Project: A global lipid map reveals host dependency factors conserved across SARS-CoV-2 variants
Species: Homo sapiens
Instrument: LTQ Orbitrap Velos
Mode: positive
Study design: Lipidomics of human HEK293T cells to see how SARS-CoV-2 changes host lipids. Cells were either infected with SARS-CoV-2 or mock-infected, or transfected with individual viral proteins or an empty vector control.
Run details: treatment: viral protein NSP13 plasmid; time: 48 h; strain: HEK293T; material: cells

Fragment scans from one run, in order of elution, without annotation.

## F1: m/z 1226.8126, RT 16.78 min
{146.8302, 5%}
{181.0507, 8%}
{209.1180, 21%}
{219.1750, 23%}
{237.1134, 100%}
{259.1708, 8%}
{293.1759, 41%}
{415.1753, 5%}
{422.8012, 6%}
{705.8920, 8%}
{707.3502, 6%}
{738.4141, 5%}
{752.6415, 6%}
{787.4779, 7%}
{813.0775, 5%}
{819.4615, 10%}
{875.5322, 11%}
{912.1324, 7%}
{914.4047, 6%}
{931.5975, 11%}
{950.6300, 5%}
{1221.7399, 6%}

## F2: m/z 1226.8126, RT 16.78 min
{931.5546, 4%}
{985.5458, 7%}
{1041.4917, 43%}
{1097.4460, 88%}
{1152.8300, 37%}
{1153.6600, 100%}
{1154.2963, 4%}

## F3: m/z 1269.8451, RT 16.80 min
{622.2422, 18%}
{625.0353, 24%}
{727.7658, 19%}
{732.6884, 48%}
{752.7565, 24%}
{819.5059, 33%}
{873.4583, 30%}
{875.5218, 22%}
{932.1796, 13%}
{939.8401, 9%}
{985.2450, 28%}
{986.6910, 88%}
{988.2324, 16%}
{1041.5940, 51%}
{1042.8306, 67%}
{1043.5745, 91%}
{1098.6976, 100%}
{1099.7810, 47%}
{1152.4386, 13%}
{1154.6661, 13%}
{1155.7719, 17%}
{1211.6088, 9%}

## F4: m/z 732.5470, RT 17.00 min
{184.0482, 100%}
{185.0326, 25%}
{186.0310, 10%}

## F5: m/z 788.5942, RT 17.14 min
{184.0407, 7%}
{603.5492, 100%}
{647.5241, 15%}
{730.6681, 17%}

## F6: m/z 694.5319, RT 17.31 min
{184.0740, 100%}
{185.0777, 27%}
{186.0784, 13%}

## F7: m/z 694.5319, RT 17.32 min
{184.0191, 100%}
{185.0122, 30%}
{186.0227, 13%}

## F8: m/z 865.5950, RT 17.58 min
{369.2994, 4%}
{604.5934, 5%}
{641.8546, 3%}
{679.7480, 13%}
{680.6472, 100%}
{681.5909, 4%}
{764.6404, 5%}
{783.4631, 5%}
{847.7231, 16%}

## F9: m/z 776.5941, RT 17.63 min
{184.1178, 57%}
{429.3884, 6%}
{437.3801, 6%}
{455.3491, 7%}
{495.4487, 4%}
{524.4951, 5%}
{577.6090, 72%}
{591.6025, 100%}
{603.5798, 53%}
{635.7228, 8%}
{701.3387, 5%}
{716.6140, 4%}
{717.6197, 10%}
{718.5989, 40%}
{719.4362, 3%}
{720.6417, 5%}
{733.5280, 15%}
{757.9004, 4%}
{758.8093, 5%}
{759.7440, 6%}

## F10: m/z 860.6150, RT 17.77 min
{110.0215, 4%}
{120.9667, 17%}
{207.9991, 100%}
{264.2699, 6%}
{653.5540, 15%}
{674.5276, 3%}
{675.5352, 17%}
{801.5450, 3%}

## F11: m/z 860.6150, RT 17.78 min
{207.9291, 34%}
{258.0360, 7%}
{283.1577, 6%}
{518.5692, 9%}
{536.4967, 10%}
{603.5398, 14%}
{652.5797, 6%}
{653.5668, 35%}
{673.6282, 5%}
{674.5434, 30%}
{675.5352, 100%}
{676.2250, 5%}
{693.6683, 4%}
{698.6450, 4%}
{762.5840, 15%}
{771.7199, 4%}
{772.5814, 19%}
{773.5071, 61%}
{777.6618, 4%}
{778.5660, 20%}
{801.5999, 21%}
{802.5362, 4%}

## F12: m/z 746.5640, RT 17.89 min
{184.0261, 100%}
{185.0398, 25%}
{186.0510, 10%}
{622.6459, 8%}
{687.5923, 3%}
